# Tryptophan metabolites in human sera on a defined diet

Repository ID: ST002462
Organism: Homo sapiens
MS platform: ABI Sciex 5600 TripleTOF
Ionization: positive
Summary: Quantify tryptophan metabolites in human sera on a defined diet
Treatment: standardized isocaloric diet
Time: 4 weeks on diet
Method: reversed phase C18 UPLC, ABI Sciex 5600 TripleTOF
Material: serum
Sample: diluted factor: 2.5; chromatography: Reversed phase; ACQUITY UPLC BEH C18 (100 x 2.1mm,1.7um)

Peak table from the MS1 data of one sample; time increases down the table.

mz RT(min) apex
328.270 16.64 1.9e2
496.402 16.64 1.7e2
355.214 16.64 8.7e1
375.336 16.68 1.1e3
394.348 16.68 7.2e2
321.318 16.68 6.7e2
467.432 16.68 5.5e2
405.422 16.68 4.9e2
377.374 16.68 4.0e2
493.445 16.68 2.2e2
406.427 16.68 2.2e2
352.260 16.68 2.0e2
485.444 16.68 1.5e2
407.437 16.68 1.1e2
199.190 16.68 1.0e2
257.204 16.71 1.1e3
416.361 16.71 9.6e2
321.353 16.71 8.6e2
366.281 16.71 6.8e2
427.298 16.71 6.6e2
491.431 16.71 6.5e2
227.226 16.71 4.8e2
386.798 16.71 3.8e2
367.280 16.71 3.4e2
311.294 16.71 2.7e2
387.798 16.71 2.4e2
365.277 16.71 2.0e2
301.277 16.71 1.8e2
303.341 16.71 1.8e2
319.338 16.71 1.7e2
481.374 16.71 1.6e2
369.819 16.71 1.4e2
161.148 16.71 1.2e2
214.203 16.75 1.1e3
236.190 16.75 8.9e2
482.466 16.75 7.2e2
419.362 16.75 6.5e2
421.407 16.75 4.6e2
438.430 16.75 3.7e2
197.175 16.75 3.4e2
391.401 16.75 1.4e2
360.368 16.79 7.1e2
465.411 16.79 6.6e2
236.264 16.79 5.9e2
365.847 16.79 3.6e2
385.292 16.79 1.6e2
407.402 16.83 4.5e2
389.389 16.83 2.8e2
361.844 16.83 2.5e2
367.345 16.83 2.4e2
372.367 16.83 1.9e2
311.183 16.83 9.2e1
340.326 16.87 7.4e2
306.313 16.87 4.6e2
340.256 16.87 4.4e2
259.223 16.87 2.1e2
350.296 16.87 1.3e2
192.157 16.91 9.3e2
163.128 16.94 1.1e3
181.141 16.94 1.0e3
153.143 16.94 8.7e2
147.131 16.94 7.8e2
361.341 16.94 5.8e2
95.093 16.94 3.7e2
136.125 16.94 3.1e2
123.127 16.94 1.8e2
467.429 16.98 3.9e2
313.313 16.98 1.4e2
365.346 17.02 8.2e2
371.361 17.02 5.6e2
384.322 17.02 4.9e2
487.419 17.02 4.4e2
431.442 17.02 3.6e2
318.230 17.02 2.0e2
377.387 17.02 2.0e2
472.407 17.02 1.6e2
155.122 17.02 1.1e2
394.809 17.02 9.2e1
329.199 17.02 9.1e1
376.833 17.02 8.9e1
53.847 17.02 8.6e1
352.362 17.06 3.6e2
479.396 17.06 1.8e2
385.394 17.06 1.6e2
284.300 17.06 1.1e2
429.375 17.10 9.9e2
186.169 17.10 7.8e2
53.016 17.10 5.3e2
52.021 17.10 4.9e2
169.140 17.10 3.7e2
277.248 17.10 3.3e2
223.194 17.10 3.2e2
208.153 17.10 3.1e2
374.348 17.10 2.7e2
410.309 17.10 2.1e2
355.831 17.10 1.9e2
311.295 17.10 1.9e2
352.837 17.10 1.2e2
121.039 17.10 1.2e2
92.044 17.10 9.8e1
115.104 17.10 8.7e1
229.169 17.10 8.4e1
158.169 17.10 6.8e1
291.303 17.14 1.1e3
352.261 17.14 1.0e3
482.370 17.14 9.0e2
351.294 17.14 7.8e2
280.297 17.14 7.1e2
305.193 17.14 6.2e2
317.144 17.14 5.2e2
358.178 17.14 4.3e2
359.340 17.14 4.1e2
292.307 17.14 3.9e2
412.010 17.14 3.7e2
433.421 17.14 3.6e2
398.813 17.14 3.5e2
226.206 17.14 3.3e2
435.400 17.14 3.2e2
450.846 17.14 3.1e2
332.156 17.14 2.8e2
419.302 17.14 2.7e2
239.116 17.14 2.7e2
357.191 17.14 2.7e2
197.174 17.14 2.5e2
434.421 17.14 2.4e2
323.187 17.14 2.3e2
488.413 17.14 2.3e2
273.200 17.14 2.2e2
394.306 17.14 2.2e2
378.321 17.14 2.2e2
334.154 17.14 2.2e2
253.246 17.14 2.1e2
410.813 17.14 1.9e2
373.275 17.14 1.8e2
185.136 17.14 1.8e2
284.329 17.14 1.7e2
267.300 17.14 1.7e2
321.287 17.14 1.7e2
111.127 17.14 1.6e2
185.174 17.14 1.6e2
327.239 17.14 1.5e2
315.295 17.14 1.4e2
285.312 17.14 1.4e2
366.350 17.14 1.4e2
326.417 17.14 1.3e2
457.366 17.14 1.3e2
445.425 17.14 1.2e2
369.348 17.14 1.2e2
193.142 17.14 1.2e2
365.180 17.14 1.1e2
409.807 17.14 9.6e1
97.109 17.14 9.5e1
182.981 17.14 9.0e1
204.109 17.14 8.6e1
309.316 17.17 1.1e3
273.287 17.17 1.5e2
225.209 17.17 1.4e2
372.315 17.17 1.2e2
151.127 17.17 1.2e2
369.850 17.17 1.1e2
370.303 17.17 9.2e1
70.996 17.17 8.1e1
481.312 17.21 3.0e2
390.098 17.21 2.0e2
471.290 17.21 1.3e2
379.328 17.21 1.3e2
371.206 17.21 1.3e2
417.422 17.21 9.8e1
242.309 17.21 9.6e1
339.342 17.21 8.5e1
67.034 17.25 9.2e2
313.312 17.25 2.7e2
90.514 17.25 1.5e2
100.965 17.25 1.3e2
199.116 17.25 1.2e2
431.299 17.25 1.2e2
99.977 17.25 1.2e2
115.974 17.25 9.2e1
74.065 17.25 8.9e1
103.965 17.25 8.6e1
97.962 17.25 8.2e1
257.168 17.25 6.7e1
375.335 17.29 1.1e3
299.176 17.29 5.9e2
299.294 17.29 4.9e2
293.174 17.29 4.4e2
236.193 17.29 3.7e2
349.228 17.29 3.4e2
349.327 17.29 3.4e2
367.344 17.29 3.1e2
275.195 17.29 2.9e2
241.280 17.29 2.8e2
411.317 17.29 2.8e2
318.271 17.29 2.6e2
313.179 17.29 2.5e2
337.206 17.29 1.8e2
355.212 17.29 1.8e2
385.228 17.29 1.7e2
450.358 17.29 1.7e2
363.326 17.29 1.7e2
433.381 17.29 1.7e2
123.092 17.29 1.6e2
213.133 17.29 1.6e2
378.826 17.29 1.4e2
347.336 17.29 1.4e2
365.243 17.29 1.4e2
448.404 17.29 1.4e2
351.840 17.29 1.2e2
187.079 17.29 1.2e2
165.109 17.29 1.1e2
178.178 17.29 1.1e2
296.295 17.29 9.5e1
129.066 17.29 8.3e1
108.090 17.33 5.8e2
417.348 17.33 2.4e2
301.178 17.33 1.6e2
463.348 17.33 1.3e2
376.365 17.33 1.2e2
355.152 17.33 1.2e2
401.355 17.33 1.2e2
215.149 17.33 1.1e2
328.803 17.33 6.7e1
395.367 17.37 3.6e2
377.352 17.37 3.3e2
439.394 17.37 1.8e2
336.170 17.37 1.4e2
445.377 17.37 1.4e2
372.147 17.37 1.3e2
331.250 17.37 9.2e1
461.385 17.40 4.5e2
223.194 17.40 3.6e2
463.395 17.40 1.4e2
350.295 17.40 1.4e2
172.152 17.40 9.3e1
61.011 17.40 8.1e1
469.371 17.44 1.1e3
311.331 17.44 6.3e2
450.422 17.44 4.4e2
293.319 17.44 4.2e2
411.360 17.44 3.6e2
366.276 17.44 2.5e2
298.346 17.44 2.4e2
373.257 17.48 8.2e2
286.265 17.48 1.2e2
198.207 17.48 1.2e2
338.241 17.48 8.0e1
270.310 17.52 8.6e2
451.431 17.52 3.5e2
163.165 17.52 3.3e2
313.182 17.52 3.2e2
226.241 17.52 2.7e2
212.225 17.52 2.6e2
240.263 17.52 2.0e2
177.182 17.52 1.8e2
193.180 17.52 1.8e2
492.435 17.52 1.3e2
151.162 17.52 1.0e2
495.391 17.56 8.5e2
467.429 17.56 5.3e2
401.391 17.56 4.5e2
95.094 17.56 4.3e2
135.130 17.56 2.6e2
199.191 17.56 2.6e2
185.173 17.56 2.3e2
175.166 17.56 2.3e2
171.156 17.56 2.0e2
139.125 17.56 1.8e2
125.106 17.56 1.8e2
157.138 17.56 1.8e2
409.339 17.56 1.7e2
143.121 17.56 1.7e2
123.128 17.56 1.6e2
121.112 17.56 1.5e2
369.352 17.56 1.5e2
137.146 17.56 1.3e2
161.148 17.56 1.2e2
214.203 17.60 7.3e2
124.098 17.60 7.1e2
213.189 17.60 6.8e2
195.123 17.60 6.3e2
124.976 17.60 5.8e2
100.965 17.60 5.6e2
219.198 17.60 4.4e2
433.420 17.60 4.3e2
114.101 17.60 3.9e2
143.973 17.60 3.7e2
197.174 17.60 3.6e2
384.795 17.60 3.4e2
149.146 17.60 3.4e2
98.970 17.60 3.3e2
123.111 17.60 3.3e2
181.178 17.60 2.8e2
311.187 17.60 2.5e2
429.424 17.60 2.2e2
407.400 17.60 2.1e2
381.238 17.60 2.0e2
279.126 17.60 2.0e2
164.160 17.60 2.0e2
158.169 17.60 8.7e1
301.276 17.63 5.1e2
236.191 17.63 4.1e2
212.188 17.63 3.8e2
150.143 17.63 2.9e2
417.422 17.63 1.7e2
179.162 17.63 1.7e2
297.278 17.63 1.7e2
195.160 17.63 1.6e2
199.115 17.63 1.3e2
321.280 17.63 1.1e2
115.103 17.63 1.0e2
295.261 17.63 9.1e1
171.098 17.63 8.9e1
351.222 17.63 8.6e1
140.082 17.63 7.4e1
487.419 17.67 2.3e2
493.450 17.67 1.8e2
420.371 17.67 1.7e2
336.367 17.67 1.7e2
315.215 17.67 1.5e2
385.389 17.67 1.5e2
372.147 17.67 1.0e2
359.360 17.67 8.2e1
433.386 17.71 5.7e2
271.296 17.71 1.4e2
405.421 17.71 1.4e2
293.210 17.71 9.2e1
163.129 17.71 6.0e1
313.311 17.75 1.1e3
429.374 17.75 9.9e2
331.325 17.75 6.9e2
394.311 17.75 2.1e2
365.311 17.75 2.0e2
425.417 17.75 1.8e2
417.347 17.75 1.0e2
339.309 17.75 7.8e1
416.327 17.79 2.3e2
363.324 17.79 2.2e2
373.318 17.79 1.9e2
403.369 17.79 1.8e2
255.229 17.79 1.7e2
390.825 17.79 1.2e2
251.210 17.79 1.1e2
158.978 17.79 1.0e2
194.139 17.79 9.9e1
84.051 17.79 8.4e1
240.267 17.79 8.3e1
237.138 17.79 8.2e1
179.125 17.79 6.4e1
397.804 17.86 1.0e2
268.136 17.86 9.6e1
56.015 17.86 7.5e1
270.311 17.90 8.5e2
217.129 17.90 7.2e2
467.422 17.90 4.8e2
239.264 17.90 3.9e2
167.087 17.90 3.5e2
160.634 17.90 3.2e2
379.367 17.90 3.1e2
261.160 17.90 2.9e2
251.231 17.90 2.8e2
342.743 17.90 2.1e2
215.149 17.90 2.0e2
327.246 17.90 2.0e2
220.205 17.90 1.8e2
115.975 17.90 1.5e2
153.106 17.90 1.4e2
212.224 17.90 1.1e2
175.167 17.90 1.1e2
178.179 17.90 7.2e1
307.189 17.90 7.1e1
304.297 17.94 6.1e2
247.270 17.94 5.0e2
281.422 17.94 3.2e2
55.011 17.94 2.5e2
229.241 17.94 1.4e2
351.290 17.94 1.1e2
61.012 17.94 6.6e1
431.405 17.98 7.2e2
491.433 17.98 5.5e2
481.375 17.98 5.3e2
427.300 17.98 5.2e2
471.403 17.98 4.9e2
443.388 17.98 2.5e2
343.233 17.98 2.3e2
421.383 17.98 2.2e2
245.255 17.98 1.6e2
137.145 17.98 1.6e2
151.164 17.98 1.6e2
177.183 17.98 1.5e2
401.354 17.98 1.4e2
283.208 17.98 1.3e2
452.444 17.98 1.2e2
367.214 17.98 1.0e2
187.080 17.98 9.8e1
266.205 17.98 5.9e1
349.253 18.02 1.2e3
269.258 18.02 8.0e2
221.178 18.02 7.0e2
379.204 18.02 5.9e2
235.195 18.02 5.9e2
